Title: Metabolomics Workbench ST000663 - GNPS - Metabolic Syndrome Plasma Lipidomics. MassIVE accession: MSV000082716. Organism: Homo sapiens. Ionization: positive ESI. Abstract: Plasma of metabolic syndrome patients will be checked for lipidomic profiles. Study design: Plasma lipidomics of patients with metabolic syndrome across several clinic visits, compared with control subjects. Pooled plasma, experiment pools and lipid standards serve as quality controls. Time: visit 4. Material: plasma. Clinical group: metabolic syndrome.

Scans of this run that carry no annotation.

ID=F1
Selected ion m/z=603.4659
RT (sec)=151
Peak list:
603.465=923
339.220=308
323.270=24
321.210=1000
//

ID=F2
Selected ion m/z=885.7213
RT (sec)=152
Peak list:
885.721=252
603.463=1000
339.222=173
321.209=450
//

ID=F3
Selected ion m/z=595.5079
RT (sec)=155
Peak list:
578.491=235
578.472=70
578.447=33
577.483=793
560.476=1000
559.473=427
559.364=35
542.469=152
541.475=96
541.439=68
535.366=91
535.338=48
535.261=34
535.248=34
524.455=83
514.444=33
436.165=63
435.355=95
418.374=36
414.953=36
405.372=188
403.355=39
391.364=48
319.264=65
315.245=44
280.237=84
279.234=165
229.005=64
//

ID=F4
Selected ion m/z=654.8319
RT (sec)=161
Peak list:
638.311=82
637.303=1000
582.246=32
581.241=892
525.179=287
469.117=58
393.086=101
337.024=102
//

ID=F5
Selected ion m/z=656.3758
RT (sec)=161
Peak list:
639.310=1000
638.307=91
583.248=376
582.246=130
527.186=89
526.182=51
//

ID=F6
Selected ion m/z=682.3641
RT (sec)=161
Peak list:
682.363=1000
637.304=208
622.338=12
581.243=121
579.393=6
525.191=22
525.172=15
337.022=16
//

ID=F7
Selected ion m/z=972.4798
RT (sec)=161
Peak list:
972.483=169
654.332=255
637.304=1000
581.243=155
525.177=24
//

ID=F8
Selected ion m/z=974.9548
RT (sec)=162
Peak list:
974.963=494
966.441=25
659.287=619
656.338=68
655.335=91
654.332=178
641.315=35
640.314=153
639.311=306
638.309=358
637.303=1000
584.250=25
583.247=51
582.243=82
581.242=204
525.181=28
//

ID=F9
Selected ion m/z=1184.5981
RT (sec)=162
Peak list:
1184.595=486
654.327=22
637.305=67
548.299=135
531.273=1000
411.177=39
397.201=48
307.118=22
119.085=28
//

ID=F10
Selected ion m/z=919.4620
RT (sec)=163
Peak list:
919.461=52
659.284=27
654.330=217
638.326=26
638.301=68
637.303=1000
582.251=36
581.241=143
548.301=116
531.273=709
411.181=36
397.209=39
263.129=23
119.085=37
//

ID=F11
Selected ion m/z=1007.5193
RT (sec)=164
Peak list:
1007.523=217
965.518=21
947.510=202
945.501=40
737.273=33
736.266=43
724.408=663
695.358=32
654.333=220
638.311=50
637.304=1000
581.240=133
371.242=32
88.113=42
//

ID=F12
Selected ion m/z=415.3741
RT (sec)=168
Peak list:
398.252=283
398.232=283
303.090=165
301.136=82
295.196=732
155.069=530
119.086=1000
//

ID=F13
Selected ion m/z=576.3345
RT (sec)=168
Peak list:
576.341=535
557.450=41
531.275=1000
411.184=111
397.209=103
397.192=57
307.115=60
263.124=192
177.090=31
135.080=33
133.064=63
119.086=423
111.048=42
//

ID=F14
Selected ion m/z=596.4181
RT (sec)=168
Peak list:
596.416=1000
579.505=132
578.496=38
561.504=46
561.481=298
543.481=206
543.392=36
543.366=211
542.461=27
536.389=81
525.481=63
525.457=40
525.365=36
518.348=27
468.363=111
445.403=25
427.361=93
403.357=821
402.189=31
320.195=28
317.208=21
279.232=52
194.064=38
141.025=33
137.061=228
//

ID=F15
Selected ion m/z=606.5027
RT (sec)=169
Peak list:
606.509=523
589.506=163
589.478=163
589.440=244
571.440=908
571.201=160
564.257=558
546.422=235
535.423=905
526.430=1000
520.402=153
509.425=227
509.415=378
353.234=63
326.286=202
325.281=121
295.221=58
293.213=287
277.212=112
184.071=227
88.110=31
74.105=115
//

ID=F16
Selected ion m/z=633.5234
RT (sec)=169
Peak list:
633.518=1000
619.501=41
615.434=25
573.378=24
573.221=24
534.286=51
531.273=134
513.333=15
513.247=15
511.293=22
492.374=51
371.213=19
355.214=125
353.199=134
339.246=12
337.209=12
335.198=24
299.138=19
219.155=10
159.129=8
119.087=12
103.136=25
103.088=100
102.130=107
100.110=30
88.114=19
59.063=159
//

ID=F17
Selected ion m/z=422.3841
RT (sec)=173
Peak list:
422.384=329
405.353=239
405.277=23
387.322=24
387.262=38
319.284=1000
301.270=36
277.218=27
223.133=21
198.957=26
151.095=203
133.085=69
89.061=93
71.086=28
57.073=20
//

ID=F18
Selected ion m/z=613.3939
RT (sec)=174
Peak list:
596.506=83
595.485=21
578.504=68
578.489=20
578.361=305
553.278=99
553.251=305
540.315=105
540.292=137
493.219=56
484.247=421
405.385=34
360.199=384
322.147=30
318.948=30
297.243=136
282.261=28
280.235=184
279.234=85
266.091=55
219.174=1000
217.172=83
217.156=183
203.144=60
179.109=47
163.112=65
161.092=32
151.112=31
//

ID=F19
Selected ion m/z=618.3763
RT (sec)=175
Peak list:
601.402=51
601.344=85
600.435=96
582.423=56
558.378=148
558.337=98
531.265=344
411.200=28
397.204=55
382.171=45
338.232=38
337.227=89
263.119=68
219.180=62
184.071=94
177.115=37
119.090=38
102.141=21
88.113=1000
88.074=50
//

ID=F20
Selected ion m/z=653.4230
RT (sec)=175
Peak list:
653.424=964
636.413=29
636.327=29
636.307=29
636.293=98
635.418=98
593.458=43
593.437=43
593.415=28
593.387=57
593.341=114
580.340=103
580.327=84
580.217=47
551.167=23
539.432=27
524.272=265
219.173=1000
163.115=37
59.062=52
//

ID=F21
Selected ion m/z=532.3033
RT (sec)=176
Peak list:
515.308=25
412.189=130
411.185=51
398.195=144
397.198=122
307.116=48
279.121=215
264.129=54
263.130=122
251.144=22
237.164=1000
209.134=24
208.123=24
207.124=24
199.111=23
195.113=66
152.064=21
145.096=43
136.082=25
135.076=26
134.067=58
133.066=454
131.083=77
120.089=357
119.086=736
111.047=61
103.055=23
//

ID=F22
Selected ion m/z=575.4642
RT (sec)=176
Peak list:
575.463=1000
557.464=82
557.444=131
539.449=50
521.464=12
521.436=73
521.395=12
515.330=49
475.368=35
471.217=23
445.340=68
433.323=56
433.183=33
433.156=417
377.093=134
335.170=83
321.024=58
303.245=37
279.237=13
279.111=81
271.202=26
187.145=22
161.135=27
121.099=18
59.073=16
59.065=56
//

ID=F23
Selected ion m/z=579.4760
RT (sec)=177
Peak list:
561.494=1000
561.472=476
543.475=375
519.249=183
501.142=90
501.074=180
414.985=655
119.082=44
59.062=185
//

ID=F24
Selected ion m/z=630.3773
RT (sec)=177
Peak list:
630.369=1000
531.288=86
531.253=345
119.082=200
100.112=386
59.068=14
//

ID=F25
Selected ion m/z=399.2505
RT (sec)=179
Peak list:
399.246=1000
381.323=68
356.972=243
338.991=65
338.967=523
299.155=222
274.978=174
256.972=137
256.957=56
250.943=19
208.955=34
199.072=121
180.976=94
155.027=73
149.027=48
139.098=41
98.974=23
//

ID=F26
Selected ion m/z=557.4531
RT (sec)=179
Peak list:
557.457=1000
540.174=99
539.448=88
539.372=44
521.444=68
497.328=53
457.394=91
374.096=421
373.118=61
373.094=253
372.114=97
372.100=108
371.231=46
371.096=91
358.071=269
357.067=292
356.070=217
355.074=144
300.075=41
284.057=66
283.047=53
282.047=102
268.993=119
266.999=46
225.061=129
224.064=99
223.065=125
208.030=55
//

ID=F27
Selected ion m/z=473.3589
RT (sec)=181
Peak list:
455.428=50
455.396=1000
189.104=539
167.069=30
162.093=223
134.093=203
88.116=110
//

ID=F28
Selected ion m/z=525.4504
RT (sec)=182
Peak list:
507.359=448
489.434=321
469.119=188
465.011=188
448.284=123
228.094=131
185.078=197
184.074=1000
169.116=75
104.108=59
85.105=80
59.061=22
//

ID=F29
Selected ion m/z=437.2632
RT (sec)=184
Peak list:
419.373=68
418.369=90
377.054=86
317.008=550
274.973=418
256.983=35
256.961=1000
98.977=88
59.064=85
59.061=76
//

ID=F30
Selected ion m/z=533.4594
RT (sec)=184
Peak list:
533.456=1000
515.446=206
473.307=165
446.298=230
413.180=74
399.230=65
399.208=130
398.206=80
389.393=343
357.271=82
319.120=117
319.108=207
308.113=127
280.127=158
279.115=378
265.131=206
264.131=224
263.131=179
249.021=69
244.105=136
243.108=68
238.168=498
237.163=391
177.104=130
134.066=145
133.065=167
120.089=786
119.085=968
//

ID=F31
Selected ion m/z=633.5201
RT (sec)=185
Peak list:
615.456=289
615.394=482
546.276=1000
513.308=352
436.166=839
371.204=300
353.214=244
353.197=950
351.312=364
299.147=269
229.001=176
103.085=316
102.126=301
88.111=718
59.063=767
//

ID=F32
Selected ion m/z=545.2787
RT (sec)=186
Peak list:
545.283=621
435.171=1000
379.098=151
336.933=71
229.013=78
228.999=191
183.042=250
//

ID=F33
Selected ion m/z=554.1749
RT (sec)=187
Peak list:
554.170=127
537.153=80
519.161=59
519.151=92
371.103=1000
371.078=28
355.072=899
341.020=155
315.094=41
299.062=80
297.096=75
285.018=39
281.053=320
268.979=66
267.001=222
225.040=104
223.062=362
207.030=90
149.044=21
73.052=22
//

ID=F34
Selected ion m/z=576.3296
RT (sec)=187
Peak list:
576.336=885
559.316=105
531.278=1000
411.179=68
397.205=22
263.135=108
263.118=81
237.167=69
133.063=58
119.086=350
59.062=21
//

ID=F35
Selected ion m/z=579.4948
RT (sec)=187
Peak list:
579.488=1000
561.490=447
561.469=57
544.415=28
525.459=55
519.381=247
279.226=20
151.148=15
59.062=74
//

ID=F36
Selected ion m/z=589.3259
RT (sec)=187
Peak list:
589.333=1000
59.062=307
//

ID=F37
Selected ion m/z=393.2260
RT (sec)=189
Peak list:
393.222=641
375.363=67
352.314=639
167.027=45
151.033=340
150.035=85
150.025=275
149.023=1000
69.071=86
57.074=104
//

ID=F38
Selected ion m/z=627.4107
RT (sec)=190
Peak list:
627.408=143
610.391=216
434.366=136
433.370=272
219.174=1000
166.090=38
//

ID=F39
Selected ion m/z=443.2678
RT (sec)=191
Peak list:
443.266=579
401.263=63
383.248=149
359.240=51
341.236=503
327.220=208
323.224=1000
323.159=24
309.208=421
98.976=20
//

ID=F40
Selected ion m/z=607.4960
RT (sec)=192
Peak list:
607.496=667
590.489=44
487.223=64
431.388=75
341.236=545
323.226=1000
165.092=35
//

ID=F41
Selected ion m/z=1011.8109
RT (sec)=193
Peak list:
1011.808=854
951.786=31
727.539=151
685.524=51
667.517=1000
653.502=34
635.493=32
401.258=20
383.248=24
327.221=20
309.210=45
//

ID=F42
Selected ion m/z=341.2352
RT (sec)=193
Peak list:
341.235=453
323.227=1000
229.042=39
//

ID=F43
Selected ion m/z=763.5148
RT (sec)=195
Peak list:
763.515=1000
727.535=282
719.579=12
667.549=20
667.517=56
667.489=8
653.502=228
635.496=137
635.462=11
602.343=15
475.304=26
475.281=15
437.234=21
420.441=12
419.226=88
419.170=9
401.255=83
383.247=125
327.215=63
309.233=17
309.210=155
//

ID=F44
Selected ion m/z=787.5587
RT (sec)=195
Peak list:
787.556=1000
727.538=377
667.514=254
653.505=101
635.495=81
461.292=21
461.273=32
443.269=969
401.253=57
383.249=95
327.221=88
309.211=143
//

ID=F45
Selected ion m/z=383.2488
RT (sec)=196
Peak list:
383.252=160
359.246=46
341.236=411
323.225=1000
//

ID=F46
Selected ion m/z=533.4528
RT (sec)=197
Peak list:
533.454=1000
515.439=166
515.374=21
498.380=184
473.322=80
473.285=139
473.256=40
413.290=19
401.304=73
313.270=32
310.215=81
309.217=64
279.234=31
174.104=60
120.100=40
119.085=62
95.083=36
59.060=59
//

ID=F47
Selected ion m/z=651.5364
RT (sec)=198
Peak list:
651.541=1000
634.339=73
616.489=54
615.440=36
591.522=70
591.442=105
591.416=245
591.390=35
591.349=53
591.301=18
547.273=146
399.297=197
389.222=28
367.282=723
343.264=27
307.256=25
307.246=82
307.153=63
219.174=420
203.151=31
184.077=68
59.065=41
//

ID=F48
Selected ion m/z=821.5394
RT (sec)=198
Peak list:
821.540=1000
804.515=557
748.468=16
748.433=48
730.444=143
674.378=270
618.377=23
618.314=789
586.344=100
562.249=319
512.279=24
506.192=328
477.172=17
456.212=84
400.150=81
368.179=78
294.108=119
219.173=88
//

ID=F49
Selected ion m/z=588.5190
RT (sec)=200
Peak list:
588.516=778
571.489=970
571.406=138
571.385=92
553.488=90
553.425=90
451.417=224
299.262=531
281.251=1000
263.253=93
263.234=385
245.225=165
189.170=26
184.135=26
175.152=102
169.118=75
161.136=24
139.108=66
137.141=135
125.094=64
119.084=63
//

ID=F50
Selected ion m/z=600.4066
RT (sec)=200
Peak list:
600.415=408
583.375=241
582.463=103
582.408=69
546.496=100
540.245=99
481.215=125
320.232=25
222.183=106
221.180=736
220.178=1000
219.175=919
177.119=38
//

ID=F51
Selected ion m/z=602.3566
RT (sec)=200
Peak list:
602.353=1000
482.210=33
448.220=11
384.185=39
221.180=15
219.187=7
219.165=59
166.020=56
//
